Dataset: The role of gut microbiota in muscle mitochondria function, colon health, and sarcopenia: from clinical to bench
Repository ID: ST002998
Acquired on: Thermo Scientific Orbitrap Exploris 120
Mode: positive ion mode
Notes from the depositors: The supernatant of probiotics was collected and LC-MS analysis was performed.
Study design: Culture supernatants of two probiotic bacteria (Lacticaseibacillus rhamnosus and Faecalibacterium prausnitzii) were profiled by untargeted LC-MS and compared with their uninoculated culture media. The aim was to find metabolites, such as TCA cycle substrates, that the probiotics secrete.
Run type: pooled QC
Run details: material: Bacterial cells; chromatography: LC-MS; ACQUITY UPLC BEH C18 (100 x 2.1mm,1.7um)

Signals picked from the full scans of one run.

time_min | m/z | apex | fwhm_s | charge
1.47 | 346.1 | 9.2e5 | 5 | -
1.47 | 865.1 | 9.2e5 | 7 | -
1.47 | 1005.6 | 9.1e5 | 7 | 1
1.47 | 1011.1 | 6.4e5 | 10 | 1
1.48 | 1002.6 | 4.9e6 | 28 | 1
1.48 | 1024.7 | 3.7e6 | 9 | 1
1.48 | 324.1 | 2.7e6 | 6 | -
1.48 | 175.0 | 1.8e6 | 5 | -
1.48 | 961.6 | 9.0e5 | 13 | -
1.48 | 444.1 | 8.0e5 | 13 | -
1.48 | 1011.7 | 7.1e5 | 8 | -
1.48 | 968.1 | 6.3e5 | 5 | -
1.48 | 910.6 | 5.4e5 | 10 | -
1.48 | 1010.6 | 5.1e5 | 6 | -
1.49 | 1046.7 | 1.8e6 | 11 | 1
1.49 | 267.8 | 1.6e6 | 5 | -
1.49 | 842.5 | 1.4e6 | 8 | -
1.49 | 1004.2 | 1.4e6 | 22 | 1
1.49 | 1068.7 | 1.1e6 | 6 | 1
1.49 | 843.0 | 1.1e6 | 24 | -
1.49 | 983.6 | 9.5e5 | 4 | -
1.49 | 909.1 | 7.9e5 | 5 | -
1.49 | 908.6 | 7.8e5 | 4 | -
1.49 | 1044.6 | 7.0e5 | 9 | -
1.49 | 984.1 | 5.9e5 | 7 | -
1.49 | 381.2 | 5.7e5 | 5 | -
1.50 | 489.3 | 6.1e6 | 9 | -
1.50 | 183.1 | 5.0e6 | 6 | 1
1.50 | 222.1 | 3.3e6 | 3 | -
1.50 | 200.1 | 2.8e6 | 7 | -
1.50 | 268.4 | 1.4e6 | 3 | -
1.50 | 931.6 | 8.6e5 | 4 | -
1.50 | 1006.1 | 4.8e5 | 4 | -
1.51 | 489.8 | 2.9e6 | 10 | -
1.51 | 209.2 | 1.2e6 | 5 | -
1.51 | 292.1 | 6.3e5 | 5 | -
1.52 | 531.8 | 6.3e6 | 11 | -
1.52 | 272.1 | 1.8e6 | 9 | -
1.53 | 444.3 | 9.3e5 | 8 | -
1.55 | 151.1 | 1.6e6 | 5 | -
1.55 | 163.1 | 7.7e5 | 6 | -
1.55 | 446.1 | 7.7e5 | 9 | -
1.57 | 154.1 | 4.7e6 | 5 | -
1.57 | 215.1 | 1.7e6 | 9 | -
1.57 | 301.1 | 1.4e6 | 6 | -
1.57 | 675.8 | 5.1e5 | 7 | -
1.57 | 143.1 | 4.9e5 | 4 | -
1.58 | 254.1 | 6.5e5 | 7 | -
1.59 | 239.2 | 9.2e5 | 3 | -
1.62 | 195.1 | 5.3e6 | 3 | 1
1.62 | 189.1 | 2.1e6 | 4 | -
1.63 | 238.1 | 1.0e6 | 3 | -
1.63 | 358.3 | 5.3e5 | 5 | -
1.64 | 711.1 | 3.6e6 | 3 | -
1.64 | 245.1 | 3.3e6 | 3 | 1
1.64 | 259.1 | 3.1e6 | 3 | 1
1.64 | 338.0 | 2.7e6 | 21 | -
1.64 | 231.1 | 2.4e6 | 3 | 1
1.64 | 340.0 | 2.4e6 | 21 | -
1.64 | 156.1 | 2.3e6 | 4 | -
1.64 | 287.1 | 2.1e6 | 2 | -
1.64 | 179.0 | 1.8e6 | 11 | -
1.64 | 336.1 | 1.4e6 | 21 | -
1.64 | 230.1 | 1.3e6 | 7 | -
1.64 | 184.1 | 1.1e6 | 3 | -
1.64 | 342.0 | 9.5e5 | 21 | -
1.64 | 309.1 | 6.4e5 | 3 | -
1.64 | 176.0 | 5.0e5 | 3 | -
1.66 | 158.1 | 3.7e6 | 4 | -
1.66 | 214.1 | 2.6e6 | 7 | -
1.66 | 1003.1 | 1.7e6 | 4 | 1
1.66 | 301.2 | 1.7e6 | 3 | -
1.66 | 311.1 | 1.4e6 | 4 | -
1.66 | 298.1 | 8.7e5 | 3 | -
1.66 | 453.3 | 8.7e5 | 9 | -
1.66 | 688.8 | 7.1e5 | 5 | -
1.66 | 512.3 | 5.4e5 | 7 | -
1.67 | 553.8 | 5.7e6 | 8 | -
1.67 | 689.8 | 4.8e6 | 5 | -
1.67 | 465.8 | 4.0e6 | 9 | -
1.67 | 1024.7 | 3.1e6 | 6 | 1
1.67 | 912.5 | 1.9e6 | 5 | 1
1.67 | 679.8 | 1.5e6 | 7 | -
1.67 | 242.1 | 1.4e6 | 5 | -
1.67 | 665.1 | 1.2e6 | 6 | 1
1.67 | 703.5 | 1.1e6 | 7 | -
1.67 | 864.6 | 1.1e6 | 11 | -
1.67 | 989.0 | 1.1e6 | 3 | 1
1.67 | 665.4 | 9.5e5 | 5 | 1
1.67 | 989.6 | 7.3e5 | 6 | -
1.67 | 989.1 | 7.2e5 | 6 | 1
1.67 | 1004.2 | 6.9e5 | 6 | -
1.67 | 937.1 | 6.6e5 | 5 | -
1.67 | 293.1 | 6.6e5 | 3 | -
1.67 | 1011.1 | 6.2e5 | 10 | -
1.67 | 842.5 | 6.2e5 | 8 | 1
1.67 | 1003.3 | 5.4e5 | 12 | 1
1.67 | 953.1 | 4.8e5 | 3 | -
1.67 | 932.1 | 4.8e5 | 3 | -
1.67 | 75.1 | 4.7e5 | 13 | -
1.68 | 704.5 | 5.6e6 | 9 | -
1.68 | 1025.2 | 4.1e6 | 5 | 1
1.68 | 1003.2 | 2.2e6 | 5 | 1
1.68 | 305.1 | 2.1e6 | 5 | -
1.68 | 680.4 | 1.7e6 | 8 | -
1.68 | 511.8 | 1.6e6 | 11 | -
1.68 | 680.8 | 1.5e6 | 4 | -
1.68 | 330.2 | 1.4e6 | 3 | -
1.68 | 887.1 | 1.3e6 | 11 | 1
1.68 | 1091.2 | 1.3e6 | 11 | -
1.68 | 680.1 | 1.2e6 | 8 | 1
1.68 | 656.4 | 1.1e6 | 5 | -
1.68 | 345.2 | 1.1e6 | 7 | -
1.68 | 1011.6 | 8.4e5 | 5 | 1
1.68 | 1012.2 | 8.0e5 | 6 | -
1.68 | 445.3 | 7.3e5 | 14 | -
1.68 | 1004.0 | 7.2e5 | 11 | -
1.68 | 953.6 | 7.2e5 | 19 | 1
1.68 | 975.6 | 6.8e5 | 12 | 1
1.68 | 976.1 | 6.8e5 | 11 | -
1.68 | 457.3 | 6.8e5 | 5 | -
1.68 | 1010.6 | 6.8e5 | 7 | -
1.68 | 959.6 | 6.4e5 | 4 | -
1.68 | 641.8 | 6.3e5 | 5 | -
1.68 | 732.8 | 6.1e5 | 4 | -
1.68 | 674.1 | 5.5e5 | 5 | -
1.68 | 1009.3 | 5.4e5 | 7 | -
1.68 | 1055.2 | 4.5e5 | 2 | -
1.69 | 1046.7 | 3.2e6 | 7 | -
1.69 | 865.0 | 1.0e6 | 9 | 1
1.69 | 909.6 | 1.0e6 | 10 | -
1.69 | 887.6 | 9.8e5 | 8 | 1
1.69 | 645.4 | 9.2e5 | 5 | -
1.69 | 688.4 | 7.7e5 | 5 | -
1.69 | 1018.3 | 7.3e5 | 11 | -
1.69 | 981.6 | 7.1e5 | 9 | -
1.69 | 1024.2 | 6.2e5 | 7 | -
1.69 | 989.3 | 4.6e5 | 13 | 1
1.70 | 1047.2 | 3.8e6 | 7 | 1
1.70 | 491.2 | 2.9e6 | 5 | 1
1.70 | 1033.7 | 9.3e5 | 10 | -
1.70 | 764.4 | 6.7e5 | 3 | -
1.70 | 642.1 | 6.5e5 | 9 | -
1.70 | 981.1 | 6.3e5 | 7 | -
1.70 | 1017.7 | 5.8e5 | 13 | -
1.70 | 988.6 | 5.7e5 | 5 | -
1.70 | 105.1 | 5.5e5 | 5 | -
1.70 | 1023.7 | 4.8e5 | 10 | -
1.70 | 961.6 | 4.7e5 | 5 | -
1.71 | 271.2 | 1.3e6 | 7 | -
1.71 | 225.1 | 9.7e5 | 11 | -
1.71 | 703.1 | 9.7e5 | 7 | -
1.71 | 364.2 | 9.0e5 | 5 | -
1.71 | 174.1 | 6.6e5 | 3 | -
1.71 | 954.1 | 6.5e5 | 9 | -
1.71 | 1033.2 | 6.0e5 | 7 | 1
1.71 | 618.3 | 4.8e5 | 4 | -
1.72 | 330.2 | 3.8e6 | 4 | -
1.72 | 1047.7 | 2.7e6 | 8 | -
1.72 | 578.4 | 1.4e6 | 5 | 1
1.72 | 82.1 | 8.7e5 | 4 | -
1.72 | 959.1 | 8.1e5 | 4 | -
1.72 | 110.1 | 6.8e5 | 5 | -
1.72 | 70.1 | 5.7e5 | 5 | -
1.72 | 586.3 | 5.7e5 | 3 | -
1.72 | 108.1 | 5.0e5 | 21 | -
1.73 | 533.3 | 3.0e6 | 9 | -
1.73 | 1068.7 | 2.9e6 | 8 | 1
1.73 | 1069.2 | 2.8e6 | 11 | 1
1.73 | 201.1 | 2.0e6 | 5 | -
1.73 | 313.1 | 1.9e6 | 4 | -
1.73 | 533.8 | 1.8e6 | 8 | -
1.73 | 600.3 | 1.6e6 | 6 | 1
1.73 | 695.1 | 1.6e6 | 9 | -
1.73 | 173.1 | 1.6e6 | 5 | -
1.73 | 694.8 | 1.6e6 | 8 | 1
1.73 | 366.2 | 1.6e6 | 7 | -
1.73 | 930.6 | 1.4e6 | 17 | 1
1.73 | 671.1 | 1.3e6 | 11 | -
1.73 | 909.1 | 1.1e6 | 11 | 1
1.73 | 1032.7 | 1.1e6 | 7 | -
1.73 | 224.1 | 1.0e6 | 4 | -
1.73 | 1033.0 | 9.8e5 | 9 | 1
1.73 | 563.2 | 9.5e5 | 3 | -
1.73 | 956.6 | 9.4e5 | 8 | 1
1.73 | 1018.7 | 9.3e5 | 9 | -
1.73 | 958.6 | 9.0e5 | 4 | -
1.73 | 656.8 | 8.7e5 | 7 | -
1.73 | 576.9 | 7.2e5 | 7 | -
1.73 | 382.2 | 7.1e5 | 6 | -
1.73 | 671.8 | 6.7e5 | 7 | -
1.73 | 151.1 | 6.5e5 | 4 | -
1.73 | 998.1 | 5.6e5 | 5 | -
1.73 | 739.1 | 5.5e5 | 7 | -
1.73 | 417.2 | 5.5e5 | 7 | -
1.73 | 1060.7 | 4.8e5 | 3 | -
1.73 | 647.1 | 4.8e5 | 9 | -
1.74 | 329.1 | 3.5e6 | 5 | -
1.74 | 886.6 | 1.5e6 | 11 | -
1.74 | 804.2 | 1.3e6 | 3 | 1
